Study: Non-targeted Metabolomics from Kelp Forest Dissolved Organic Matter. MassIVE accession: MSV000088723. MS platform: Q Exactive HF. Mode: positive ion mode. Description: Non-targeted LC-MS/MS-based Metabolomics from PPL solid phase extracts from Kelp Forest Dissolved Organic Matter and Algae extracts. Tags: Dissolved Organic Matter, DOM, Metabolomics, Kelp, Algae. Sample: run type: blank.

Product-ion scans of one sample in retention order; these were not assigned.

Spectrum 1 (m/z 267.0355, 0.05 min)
[73.047, 999]; [91.058, 935]; [211.027, 72]; [225.042, 57]; [227.022, 120]; [229.002, 421]; [240.947, 44]; [247.013, 68];
[248.989, 43]; [250.971, 32]; [251.005, 87]; [252.983, 269]; [265.020, 228]; [267.035, 227]

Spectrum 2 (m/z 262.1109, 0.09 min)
[73.047, 410]; [75.026, 41]; [91.058, 492]; [221.084, 54]; [239.095, 999]; [239.121, 23]

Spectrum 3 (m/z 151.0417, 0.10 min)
[62.990, 237]; [73.047, 327]; [75.044, 381]; [81.070, 306]; [91.058, 369]; [93.037, 394]; [93.055, 515]; [95.086, 588];
[100.936, 471]; [109.102, 409]; [151.042, 999]

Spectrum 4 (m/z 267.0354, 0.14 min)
[73.047, 999]; [91.058, 899]; [114.073, 35]; [211.028, 51]; [225.043, 69]; [227.023, 101]; [229.001, 360]; [240.947, 45];
[247.013, 60]; [248.989, 59]; [251.004, 91]; [252.983, 254]; [265.020, 200]; [267.035, 219]

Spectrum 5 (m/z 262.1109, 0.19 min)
[73.047, 486]; [74.105, 32]; [91.058, 516]; [136.137, 34]; [221.084, 108]; [224.257, 40]; [234.043, 38]; [239.095, 999]

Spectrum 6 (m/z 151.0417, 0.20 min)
[73.047, 467]; [75.044, 231]; [77.024, 276]; [81.071, 436]; [91.058, 441]; [93.055, 486]; [95.086, 665]; [100.105, 237];
[100.936, 659]; [105.070, 311]; [109.065, 377]; [123.081, 315]; [151.042, 999]

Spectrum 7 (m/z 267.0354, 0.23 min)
[73.047, 999]; [91.058, 819]; [114.073, 34]; [211.027, 68]; [225.042, 51]; [227.022, 108]; [229.001, 323]; [240.946, 44];
[247.011, 45]; [248.989, 45]; [251.004, 70]; [252.983, 266]; [265.020, 209]; [267.035, 199]

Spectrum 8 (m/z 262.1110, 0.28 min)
[73.047, 430]; [79.889, 45]; [91.058, 512]; [200.850, 39]; [221.085, 88]; [239.095, 999]

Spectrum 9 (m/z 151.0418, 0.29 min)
[73.047, 255]; [75.027, 219]; [75.044, 260]; [76.023, 179]; [81.070, 279]; [91.058, 214]; [93.037, 286]; [93.054, 291];
[95.086, 370]; [100.936, 361]; [109.065, 344]; [109.102, 189]; [135.011, 203]; [151.041, 999]

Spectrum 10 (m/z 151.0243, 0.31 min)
[81.946, 276]; [95.086, 451]; [100.024, 244]; [105.070, 332]; [109.065, 280]; [116.966, 514]; [117.966, 742]; [123.080, 372];
[128.019, 464]; [151.024, 999]

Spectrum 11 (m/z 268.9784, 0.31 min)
[53.075, 32]; [55.061, 34]; [79.916, 34]; [224.246, 67]; [240.021, 39]; [268.978, 999]

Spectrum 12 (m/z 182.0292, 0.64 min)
[80.946, 68]; [98.956, 26]; [116.966, 148]; [130.982, 201]; [131.953, 29]; [144.961, 22]; [144.997, 121]; [154.982, 22];
[156.997, 74]; [159.013, 999]; [168.013, 26]; [175.008, 47]; [182.029, 26]

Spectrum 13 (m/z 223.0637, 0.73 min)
[166.995, 78]; [174.954, 171]; [178.949, 155]; [181.012, 89]; [183.913, 107]; [192.964, 999]; [208.959, 245]; [223.063, 198]

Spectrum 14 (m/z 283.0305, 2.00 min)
[89.060, 227]; [157.876, 66]; [224.227, 72]; [224.249, 69]; [267.000, 132]; [268.978, 999]

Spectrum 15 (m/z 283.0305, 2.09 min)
[89.060, 320]; [117.000, 93]; [176.860, 109]; [191.175, 81]; [266.998, 191]; [268.979, 999]

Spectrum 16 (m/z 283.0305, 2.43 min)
[68.021, 86]; [89.060, 588]; [266.998, 154]; [268.978, 999]

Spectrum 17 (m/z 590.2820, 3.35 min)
[217.121, 230]; [217.146, 140]; [303.309, 71]; [303.343, 112]; [437.236, 999]; [543.897, 70]

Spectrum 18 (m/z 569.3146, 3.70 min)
[154.075, 46]; [157.036, 42]; [216.964, 195]; [216.990, 128]; [224.804, 57]; [303.326, 96]; [569.314, 999]

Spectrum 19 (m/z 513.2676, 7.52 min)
[58.941, 50]; [175.931, 67]; [217.149, 327]; [303.328, 113]; [346.197, 56]; [513.267, 999]

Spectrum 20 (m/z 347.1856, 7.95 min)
[186.105, 169]; [187.076, 885]; [199.075, 91]; [213.090, 77]; [219.102, 629]; [243.948, 57]; [269.154, 218]; [303.322, 77];
[315.159, 999]; [329.176, 109]; [338.650, 57]; [347.184, 594]

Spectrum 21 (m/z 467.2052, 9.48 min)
[54.944, 51]; [62.982, 276]; [107.096, 63]; [129.951, 54]; [198.965, 814]; [216.957, 131]; [216.983, 353]; [241.151, 59];
[242.955, 381]; [303.341, 120]; [311.090, 461]; [355.079, 611]; [467.205, 999]

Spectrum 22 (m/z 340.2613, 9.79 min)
[57.071, 130]; [74.097, 999]; [98.985, 440]; [155.046, 46]

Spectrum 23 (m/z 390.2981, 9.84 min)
[61.059, 32]; [74.097, 105]; [303.331, 47]; [390.299, 999]

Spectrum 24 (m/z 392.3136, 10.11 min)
[74.097, 73]; [108.055, 24]; [194.002, 24]; [250.178, 198]; [264.194, 185]; [392.314, 999]

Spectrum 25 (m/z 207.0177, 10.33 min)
[69.071, 21]; [84.946, 24]; [95.086, 38]; [109.101, 25]; [115.964, 999]; [116.972, 90]; [123.081, 25]; [133.101, 24];
[133.975, 326]; [142.975, 30]; [156.991, 106]; [165.991, 28]; [184.002, 132]

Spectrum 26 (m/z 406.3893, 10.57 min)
[57.071, 86]; [74.097, 999]; [102.880, 37]; [147.819, 33]; [216.779, 167]; [216.805, 124]; [303.335, 85]

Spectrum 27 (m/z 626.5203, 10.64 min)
[57.071, 83]; [74.097, 999]; [115.892, 49]; [128.920, 46]; [186.973, 45]; [211.830, 49]; [303.328, 103]; [455.863, 55];
[459.836, 54]; [483.248, 49]; [592.750, 49]

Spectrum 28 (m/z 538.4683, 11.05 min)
[57.071, 113]; [74.097, 999]; [282.278, 62]; [283.261, 72]; [363.183, 42]; [385.293, 128]

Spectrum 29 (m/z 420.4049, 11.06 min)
[57.071, 139]; [71.086, 44]; [74.097, 999]; [85.102, 31]; [149.024, 47]; [217.002, 147]; [303.322, 57]; [308.113, 29]

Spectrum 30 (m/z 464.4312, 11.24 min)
[57.071, 120]; [74.097, 999]; [79.899, 35]; [81.001, 32]; [216.929, 34]; [218.173, 117]; [225.286, 36]; [357.702, 33]

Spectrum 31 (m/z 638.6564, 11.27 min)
[74.097, 468]; [135.013, 39]; [281.297, 195]; [282.279, 999]; [299.306, 211]; [303.319, 85]; [309.326, 212]; [310.311, 842];
[327.338, 195]; [565.570, 106]

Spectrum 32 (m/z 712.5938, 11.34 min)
[57.071, 113]; [74.097, 999]; [103.084, 60]; [416.664, 60]

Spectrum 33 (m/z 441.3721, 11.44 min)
[57.071, 68]; [74.097, 999]; [245.096, 41]; [310.742, 35]

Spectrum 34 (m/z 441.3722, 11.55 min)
[74.097, 999]; [217.229, 441]; [303.345, 69]; [388.476, 61]

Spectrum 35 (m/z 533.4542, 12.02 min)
[55.063, 51]; [74.097, 97]; [303.316, 115]; [303.352, 112]; [533.456, 999]

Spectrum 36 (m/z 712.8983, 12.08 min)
[62.001, 53]; [62.982, 150]; [74.097, 140]; [90.977, 202]; [129.988, 999]; [197.976, 159]; [226.952, 93]; [265.962, 480];
[304.973, 154]

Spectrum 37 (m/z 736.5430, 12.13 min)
[57.071, 137]; [64.978, 90]; [74.097, 999]; [206.075, 68]; [258.767, 62]; [439.204, 79]; [495.266, 134]; [582.001, 64];
[591.798, 65]

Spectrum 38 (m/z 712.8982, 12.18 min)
[62.982, 100]; [74.097, 134]; [90.977, 229]; [115.975, 62]; [129.988, 999]; [158.964, 120]; [197.975, 176]; [226.952, 98];
[265.962, 307]; [303.322, 147]; [304.974, 178]; [389.423, 53]; [680.920, 59]

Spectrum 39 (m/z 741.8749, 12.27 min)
[90.977, 680]; [129.988, 999]; [139.063, 68]; [158.964, 532]; [197.975, 287]; [226.952, 744]; [265.963, 945]; [303.309, 75];
[303.341, 96]; [671.688, 61]

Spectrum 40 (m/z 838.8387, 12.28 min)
[74.097, 81]; [81.874, 53]; [83.010, 60]; [90.977, 427]; [158.964, 470]; [180.054, 49]; [226.951, 999]; [237.055, 51];
[294.937, 69]; [362.925, 171]; [585.045, 56]; [650.484, 59]; [735.266, 49]

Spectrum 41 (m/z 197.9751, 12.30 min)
[57.071, 35]; [62.982, 999]; [69.071, 42]; [79.018, 31]; [85.998, 125]; [90.977, 86]; [129.988, 801]; [142.159, 302];
[153.037, 30]

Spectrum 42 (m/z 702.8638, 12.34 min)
[78.049, 21]; [89.060, 28]; [90.977, 667]; [158.964, 597]; [226.926, 53]; [226.952, 999]; [303.329, 71]; [325.769, 29];
[362.924, 44]

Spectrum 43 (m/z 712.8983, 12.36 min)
[61.089, 47]; [62.982, 176]; [74.097, 94]; [90.977, 322]; [129.988, 999]; [158.964, 140]; [197.975, 157]; [226.951, 157];
[236.986, 114]; [265.962, 376]; [304.972, 163]; [372.367, 54]; [508.057, 53]

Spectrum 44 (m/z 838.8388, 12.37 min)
[90.977, 387]; [158.964, 416]; [226.952, 999]; [251.845, 38]; [283.264, 64]; [303.293, 37]; [303.331, 74]; [317.267, 42];
[362.926, 134]; [430.914, 46]; [481.149, 43]

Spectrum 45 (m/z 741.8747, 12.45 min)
[55.928, 47]; [59.011, 42]; [62.982, 119]; [90.977, 711]; [129.988, 999]; [158.964, 487]; [197.975, 195]; [218.233, 45];
[226.952, 767]; [265.962, 868]; [303.325, 139]

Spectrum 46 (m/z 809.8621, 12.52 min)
[62.983, 85]; [90.977, 654]; [129.988, 802]; [158.964, 455]; [197.976, 161]; [220.068, 53]; [226.952, 677]; [265.962, 999];
[303.325, 231]; [362.927, 95]; [401.939, 80]

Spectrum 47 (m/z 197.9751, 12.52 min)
[62.982, 999]; [64.077, 31]; [83.086, 33]; [84.010, 34]; [85.998, 111]; [90.977, 94]; [129.988, 749]; [142.159, 213]

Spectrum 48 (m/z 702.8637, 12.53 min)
[89.060, 29]; [90.977, 697]; [129.988, 29]; [158.964, 598]; [226.926, 47]; [226.952, 999]; [294.940, 26]; [362.926, 41];
[479.474, 24]; [691.331, 24]

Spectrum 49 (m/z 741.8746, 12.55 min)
[55.912, 39]; [62.982, 110]; [90.977, 587]; [103.911, 36]; [129.988, 999]; [158.964, 414]; [197.975, 267]; [198.955, 48];
[219.749, 102]; [219.771, 52]; [226.952, 689]; [265.931, 65]; [265.962, 925]; [632.708, 44]

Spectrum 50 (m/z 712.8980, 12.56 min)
[62.982, 79]; [64.978, 55]; [74.097, 52]; [90.977, 270]; [129.988, 999]; [158.964, 145]; [197.975, 166]; [226.951, 118];
[229.039, 45]; [236.985, 83]; [265.963, 511]; [304.973, 241]

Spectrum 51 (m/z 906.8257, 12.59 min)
[74.097, 64]; [90.977, 445]; [158.964, 405]; [185.175, 39]; [226.952, 999]; [294.938, 53]; [362.925, 233]; [430.913, 73];
[543.834, 45]; [832.864, 34]

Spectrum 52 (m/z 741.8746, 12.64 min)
[62.982, 128]; [90.977, 853]; [129.988, 999]; [158.964, 542]; [197.975, 238]; [219.761, 89]; [226.951, 906]; [265.962, 988];
[430.070, 60]; [534.324, 48]

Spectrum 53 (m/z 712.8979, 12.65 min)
[62.982, 92]; [90.977, 265]; [129.988, 999]; [158.964, 110]; [163.174, 45]; [197.975, 164]; [226.951, 170]; [236.985, 122];
[238.847, 45]; [265.962, 434]; [303.328, 174]; [304.973, 188]; [337.215, 46]; [590.527, 48]

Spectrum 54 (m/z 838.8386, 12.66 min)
[74.097, 33]; [90.977, 442]; [158.964, 462]; [226.926, 54]; [226.951, 999]; [294.938, 38]; [303.330, 75]; [362.926, 191];
[372.357, 29]; [424.267, 25]; [430.912, 60]; [729.727, 26]; [748.015, 25]; [802.418, 28]

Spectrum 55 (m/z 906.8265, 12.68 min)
[74.097, 26]; [90.977, 397]; [97.946, 28]; [158.964, 457]; [226.952, 999]; [257.171, 29]; [294.939, 40]; [303.329, 86];
[362.924, 206]; [430.913, 62]

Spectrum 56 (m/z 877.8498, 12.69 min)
[90.977, 541]; [129.988, 752]; [156.206, 58]; [158.964, 425]; [197.975, 206]; [226.929, 90]; [226.952, 927]; [265.963, 999];
[288.108, 73]; [294.938, 74]; [303.330, 72]; [362.926, 175]; [401.935, 103]; [764.346, 62]

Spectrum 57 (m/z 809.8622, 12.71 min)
[62.982, 98]; [90.977, 726]; [129.988, 925]; [158.964, 564]; [197.975, 226]; [226.951, 900]; [265.962, 999]; [303.323, 145];
[362.927, 120]; [401.936, 55]; [688.582, 63]

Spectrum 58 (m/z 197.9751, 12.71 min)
[62.982, 999]; [72.973, 29]; [85.998, 121]; [90.977, 105]; [128.894, 28]; [129.988, 743]; [142.159, 224]

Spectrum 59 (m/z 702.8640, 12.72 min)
[90.977, 685]; [158.964, 565]; [223.815, 23]; [226.952, 999]; [294.938, 23]; [362.926, 49]

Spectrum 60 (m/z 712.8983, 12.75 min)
[62.983, 144]; [74.097, 66]; [90.977, 333]; [129.988, 999]; [158.965, 136]; [197.976, 213]; [216.969, 298]; [226.952, 105];
[236.988, 76]; [265.963, 447]; [303.318, 69]; [304.974, 239]; [379.137, 52]; [392.352, 51]

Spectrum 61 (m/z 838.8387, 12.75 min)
[74.097, 27]; [90.977, 455]; [158.964, 421]; [226.952, 999]; [294.940, 59]; [303.342, 43]; [362.924, 179]; [430.912, 48]

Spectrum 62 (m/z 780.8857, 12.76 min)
[62.982, 82]; [88.912, 48]; [90.977, 253]; [105.934, 76]; [129.988, 999]; [158.965, 210]; [197.975, 180]; [226.952, 181];
[236.987, 103]; [265.963, 517]; [303.319, 231]; [304.974, 183]; [324.071, 57]

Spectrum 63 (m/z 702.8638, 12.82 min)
[90.977, 734]; [158.964, 580]; [226.952, 999]; [294.937, 23]; [362.924, 51]

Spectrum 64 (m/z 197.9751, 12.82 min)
[62.982, 999]; [85.998, 155]; [90.977, 106]; [111.969, 30]; [129.988, 856]; [142.159, 246]; [181.041, 28]

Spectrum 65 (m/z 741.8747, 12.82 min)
[62.982, 86]; [85.998, 42]; [90.977, 743]; [129.988, 999]; [158.964, 576]; [197.810, 32]; [197.975, 278]; [198.957, 54];
[219.752, 92]; [226.951, 771]; [265.962, 958]; [303.315, 40]; [357.902, 35]; [589.428, 37]

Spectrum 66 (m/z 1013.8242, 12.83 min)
[90.977, 472]; [129.988, 576]; [158.964, 363]; [197.975, 138]; [226.952, 999]; [265.962, 818]; [303.315, 190]; [303.352, 111];
[333.951, 76]; [362.925, 165]; [401.936, 179]; [430.911, 97]; [469.919, 160]; [719.697, 66]

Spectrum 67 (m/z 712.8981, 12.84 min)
[62.982, 121]; [74.097, 63]; [78.921, 39]; [90.977, 258]; [129.988, 999]; [158.964, 122]; [197.975, 158]; [226.951, 125];
[236.898, 42]; [236.985, 71]; [265.963, 452]; [304.972, 185]; [474.250, 46]; [551.085, 48]

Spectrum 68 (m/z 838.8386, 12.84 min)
[74.097, 36]; [90.977, 419]; [129.988, 22]; [158.964, 401]; [219.077, 71]; [226.952, 999]; [294.938, 46]; [303.320, 20];
[362.927, 154]; [430.914, 41]

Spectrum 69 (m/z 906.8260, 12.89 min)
[74.097, 32]; [90.977, 405]; [158.964, 474]; [226.952, 999]; [294.937, 32]; [303.311, 62]; [303.347, 44]; [362.927, 208];
[430.912, 76]; [442.532, 27]; [602.104, 28]; [719.051, 31]

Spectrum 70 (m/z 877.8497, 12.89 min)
[74.097, 55]; [90.977, 428]; [129.988, 606]; [158.964, 511]; [197.975, 187]; [209.958, 47]; [226.952, 999]; [265.962, 931];
[303.319, 77]; [356.744, 45]; [362.926, 118]; [401.938, 96]; [430.912, 71]; [469.929, 51]

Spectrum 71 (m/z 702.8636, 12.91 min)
[90.977, 763]; [158.964, 681]; [223.824, 23]; [226.952, 999]; [294.940, 24]; [362.929, 64]

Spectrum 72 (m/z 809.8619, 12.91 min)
[62.983, 89]; [74.097, 36]; [90.977, 690]; [129.988, 954]; [150.988, 45]; [158.964, 579]; [190.202, 39]; [197.974, 187];
[226.951, 881]; [265.962, 999]; [362.926, 56]; [401.935, 88]

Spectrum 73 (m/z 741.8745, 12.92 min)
[52.015, 33]; [62.982, 82]; [90.977, 697]; [129.988, 999]; [158.964, 580]; [197.975, 237]; [198.957, 65]; [219.751, 110];
[226.951, 734]; [265.931, 53]; [265.962, 942]; [303.329, 45]; [401.935, 38]; [461.947, 32]

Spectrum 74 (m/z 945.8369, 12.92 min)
[90.977, 533]; [129.987, 691]; [158.964, 571]; [197.974, 235]; [214.216, 49]; [226.952, 999]; [236.069, 55]; [265.962, 987];
[303.311, 130]; [362.925, 183]; [401.938, 227]; [430.912, 71]; [469.924, 55]

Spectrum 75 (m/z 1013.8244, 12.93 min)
[88.905, 62]; [90.977, 477]; [129.988, 513]; [158.964, 468]; [197.975, 243]; [226.951, 999]; [233.798, 57]; [261.103, 55];
[262.893, 60]; [265.962, 904]; [294.939, 74]; [362.927, 164]; [401.935, 271]; [430.915, 109]

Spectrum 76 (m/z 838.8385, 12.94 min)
[74.097, 26]; [90.977, 435]; [93.122, 21]; [158.964, 440]; [216.957, 117]; [226.952, 999]; [294.938, 43]; [303.335, 28];
[362.927, 164]; [430.912, 35]

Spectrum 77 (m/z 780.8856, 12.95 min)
[62.982, 95]; [83.912, 57]; [90.977, 308]; [129.988, 999]; [158.964, 130]; [197.975, 257]; [222.859, 58]; [226.951, 216];
[236.986, 99]; [265.962, 686]; [304.972, 243]; [489.329, 53]

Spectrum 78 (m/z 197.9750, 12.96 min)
[62.982, 999]; [69.071, 30]; [77.928, 29]; [85.998, 164]; [90.977, 108]; [129.988, 702]; [142.159, 217]

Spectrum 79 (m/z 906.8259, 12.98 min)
[74.097, 35]; [79.030, 21]; [81.106, 20]; [90.977, 460]; [158.964, 500]; [226.952, 999]; [276.991, 21]; [294.939, 48];
[362.927, 214]; [376.700, 22]; [430.914, 74]

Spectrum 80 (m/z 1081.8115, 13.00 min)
[75.997, 68]; [90.977, 403]; [129.988, 410]; [158.964, 448]; [197.976, 130]; [218.776, 239]; [226.951, 999]; [265.963, 799];
[303.336, 79]; [362.926, 235]; [401.938, 268]; [430.914, 125]; [469.924, 143]; [822.146, 78]

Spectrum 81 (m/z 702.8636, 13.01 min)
[90.977, 636]; [158.964, 631]; [226.951, 999]; [294.940, 28]; [303.332, 34]; [362.926, 50]

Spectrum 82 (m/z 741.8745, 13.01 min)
[54.911, 29]; [62.983, 97]; [85.998, 44]; [89.861, 28]; [90.977, 757]; [129.988, 999]; [158.964, 569]; [197.975, 273];
[198.956, 52]; [226.952, 724]; [265.962, 914]; [378.086, 31]; [401.937, 41]

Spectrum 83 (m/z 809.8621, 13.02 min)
[62.982, 133]; [90.977, 760]; [125.987, 39]; [129.988, 999]; [158.964, 619]; [197.976, 239]; [226.952, 768]; [265.962, 954];
[376.834, 42]; [477.043, 49]

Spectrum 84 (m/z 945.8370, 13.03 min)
[67.993, 56]; [90.977, 709]; [129.988, 828]; [158.964, 608]; [197.975, 200]; [226.952, 999]; [265.962, 926]; [294.942, 72];
[303.327, 155]; [362.928, 127]; [401.937, 142]; [606.636, 63]; [650.275, 59]; [903.919, 63]

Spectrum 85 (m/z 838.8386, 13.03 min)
[90.977, 475]; [158.964, 473]; [226.952, 999]; [294.939, 48]; [303.313, 35]; [362.926, 144]; [430.913, 37]

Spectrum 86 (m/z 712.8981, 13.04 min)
[62.982, 99]; [74.097, 78]; [90.977, 241]; [129.988, 999]; [158.964, 143]; [197.975, 177]; [218.822, 43]; [221.891, 43];
[226.952, 121]; [236.985, 120]; [265.962, 398]; [303.347, 65]; [304.973, 175]; [416.444, 45]

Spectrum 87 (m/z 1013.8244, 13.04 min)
[90.977, 482]; [129.988, 570]; [158.964, 419]; [197.975, 175]; [226.952, 999]; [265.963, 904]; [303.334, 145]; [362.926, 189];
[401.936, 214]; [430.914, 84]; [469.923, 139]

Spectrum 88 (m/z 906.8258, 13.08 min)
[74.097, 28]; [90.977, 416]; [128.825, 22]; [158.964, 517]; [226.952, 999]; [294.938, 74]; [332.126, 26]; [362.926, 214];
[430.914, 81]; [515.427, 21]

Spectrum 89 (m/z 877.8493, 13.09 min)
[90.977, 582]; [129.988, 688]; [158.964, 479]; [197.975, 231]; [226.951, 978]; [226.976, 75]; [243.780, 43]; [265.962, 999];
[294.941, 42]; [303.998, 41]; [333.949, 46]; [345.081, 46]; [362.926, 138]; [401.938, 105]

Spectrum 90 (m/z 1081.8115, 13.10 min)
[90.977, 479]; [129.988, 601]; [141.874, 62]; [158.964, 549]; [197.975, 191]; [218.250, 218]; [226.951, 999]; [235.822, 52];
[265.962, 800]; [294.936, 76]; [362.926, 232]; [401.937, 283]; [430.912, 153]; [469.926, 150]

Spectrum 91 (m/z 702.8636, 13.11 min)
[90.977, 577]; [158.964, 547]; [226.952, 999]; [294.939, 27]; [303.333, 27]; [362.928, 55]
